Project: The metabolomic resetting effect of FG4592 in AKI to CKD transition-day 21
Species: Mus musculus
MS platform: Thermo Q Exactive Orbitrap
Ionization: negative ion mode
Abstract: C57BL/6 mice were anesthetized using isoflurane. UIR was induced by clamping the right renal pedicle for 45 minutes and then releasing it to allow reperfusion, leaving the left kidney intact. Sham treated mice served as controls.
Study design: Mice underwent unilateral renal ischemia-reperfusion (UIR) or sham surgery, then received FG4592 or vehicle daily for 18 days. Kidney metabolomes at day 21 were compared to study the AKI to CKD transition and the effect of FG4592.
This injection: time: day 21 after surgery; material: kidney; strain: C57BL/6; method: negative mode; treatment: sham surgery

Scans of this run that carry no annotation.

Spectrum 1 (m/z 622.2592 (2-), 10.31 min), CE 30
> 70 %	590.247, 590.752
30–70 %	113.023, 1199.522
10–30 %	1200.503, 961.447, 480.221, 480.722, 489.727, 489.225, 452.840, 658.166, 115.834, 388.798

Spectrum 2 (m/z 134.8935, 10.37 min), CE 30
> 70 %	134.893
10–30 %	92.024
≤ 10 %	99.924, 107.035

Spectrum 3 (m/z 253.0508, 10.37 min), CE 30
> 70 %	253.051
≤ 10 %	79.956, 209.155

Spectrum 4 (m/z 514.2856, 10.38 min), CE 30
> 70 %	514.286
≤ 10 %	57.144, 61.987, 57.142, 209.947, 156.594, 237.387, 100.712, 108.584, 87.288

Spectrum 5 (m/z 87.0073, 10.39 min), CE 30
> 70 %	87.007
10–30 %	59.012
≤ 10 %	59.984, 83.059

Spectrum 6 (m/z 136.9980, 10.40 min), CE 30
> 70 %	93.033
30–70 %	109.003
≤ 10 %	94.028, 108.020, 65.997, 99.924, 94.036, 92.049

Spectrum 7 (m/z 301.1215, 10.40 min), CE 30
> 70 %	78.958
10–30 %	301.119

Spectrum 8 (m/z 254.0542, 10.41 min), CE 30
> 70 %	253.051
30–70 %	254.054

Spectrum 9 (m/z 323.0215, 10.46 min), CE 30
> 70 %	154.947, 92.673, 319.223
30–70 %	101.634, 57.691, 68.479, 77.305, 90.636, 66.403, 80.496, 51.001, 62.881, 51.495

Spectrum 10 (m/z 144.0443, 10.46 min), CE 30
> 70 %	99.924, 144.044
10–30 %	115.920, 101.923, 100.924
≤ 10 %	100.075, 102.054, 101.059, 74.023, 83.049, 127.039, 101.928, 71.012

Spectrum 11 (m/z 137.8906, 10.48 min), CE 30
> 70 %	137.891, 93.033
30–70 %	109.003
10–30 %	94.028, 93.044, 108.020, 94.036
≤ 10 %	95.023, 99.924, 65.997, 111.007, 110.006, 68.013, 109.039

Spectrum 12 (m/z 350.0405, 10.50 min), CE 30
> 70 %	61.987
≤ 10 %	116.927, 191.067

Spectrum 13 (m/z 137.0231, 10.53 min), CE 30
> 70 %	93.033
30–70 %	137.023, 109.003
10–30 %	93.044
≤ 10 %	94.028, 65.997, 99.925, 92.049, 95.023, 94.036, 108.044

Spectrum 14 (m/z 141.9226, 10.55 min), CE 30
> 70 %	99.924
10–30 %	141.923
≤ 10 %	109.933, 100.924

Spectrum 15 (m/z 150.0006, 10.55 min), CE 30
> 70 %	106.003
10–30 %	118.898, 121.998, 150.003
≤ 10 %	89.023, 97.987, 108.019, 101.023, 59.012, 71.012, 136.015

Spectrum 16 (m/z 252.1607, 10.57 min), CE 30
> 70 %	74.023
10–30 %	252.161
≤ 10 %	78.917, 120.958

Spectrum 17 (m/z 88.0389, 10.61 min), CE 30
> 70 %	88.039
10–30 %	59.012
≤ 10 %	71.012, 72.991

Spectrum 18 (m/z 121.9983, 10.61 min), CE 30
> 70 %	94.028
10–30 %	95.012, 61.987
≤ 10 %	94.979, 65.997, 66.033, 121.999

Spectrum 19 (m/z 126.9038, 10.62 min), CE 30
> 70 %	126.904
≤ 10 %	98.023, 83.049, 84.044, 82.028, 85.028, 53.002, 65.997, 81.033, 99.924, 59.012, 83.990, 122.024

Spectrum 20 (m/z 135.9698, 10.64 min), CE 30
> 70 %	135.970
30–70 %	93.033, 92.024
10–30 %	109.003, 99.924
≤ 10 %	92.049, 80.963, 65.997, 108.044, 65.013, 105.959, 94.028, 122.836

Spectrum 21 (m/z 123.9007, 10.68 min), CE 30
> 70 %	94.028
30–70 %	123.901
10–30 %	96.044, 66.033
≤ 10 %	95.012, 94.979, 80.049, 82.028

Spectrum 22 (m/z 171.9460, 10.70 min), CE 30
> 70 %	171.946, 115.920, 154.946
30–70 %	130.086, 99.925, 134.864, 74.023, 136.862
10–30 %	111.080, 127.075
≤ 10 %	128.070, 93.033, 144.044, 131.081

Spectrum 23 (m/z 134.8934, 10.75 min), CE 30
> 70 %	134.894
≤ 10 %	92.024, 99.924

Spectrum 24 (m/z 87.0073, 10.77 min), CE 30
> 70 %	87.007
≤ 10 %	59.012, 56.383, 83.591, 67.561, 54.194, 53.163

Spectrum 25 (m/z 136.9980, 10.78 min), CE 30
> 70 %	93.033
30–70 %	109.003
10–30 %	93.044
≤ 10 %	94.028, 99.924, 65.997, 80.964, 94.036

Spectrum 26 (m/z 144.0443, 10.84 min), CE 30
> 70 %	99.924
30–70 %	144.044
10–30 %	115.919, 101.923, 100.925
≤ 10 %	101.059, 74.023, 100.075, 83.049, 57.033, 127.039, 71.012

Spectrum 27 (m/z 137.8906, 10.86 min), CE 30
> 70 %	137.891, 93.033
30–70 %	109.003
10–30 %	94.028
≤ 10 %	94.035, 108.020, 99.924, 95.023, 65.997, 110.023, 111.019, 123.031, 111.007

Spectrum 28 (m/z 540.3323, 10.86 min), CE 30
> 70 %	255.233
≤ 10 %	256.236, 480.314

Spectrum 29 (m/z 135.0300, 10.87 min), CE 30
> 70 %	135.030
30–70 %	92.024
≤ 10 %	99.924, 107.035, 80.964

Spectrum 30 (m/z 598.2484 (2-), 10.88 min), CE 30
> 70 %	113.023
30–70 %	540.207, 85.028, 540.708, 861.358, 977.438
10–30 %	699.305, 101.023, 862.363, 959.434, 488.218, 431.166, 95.012, 431.667
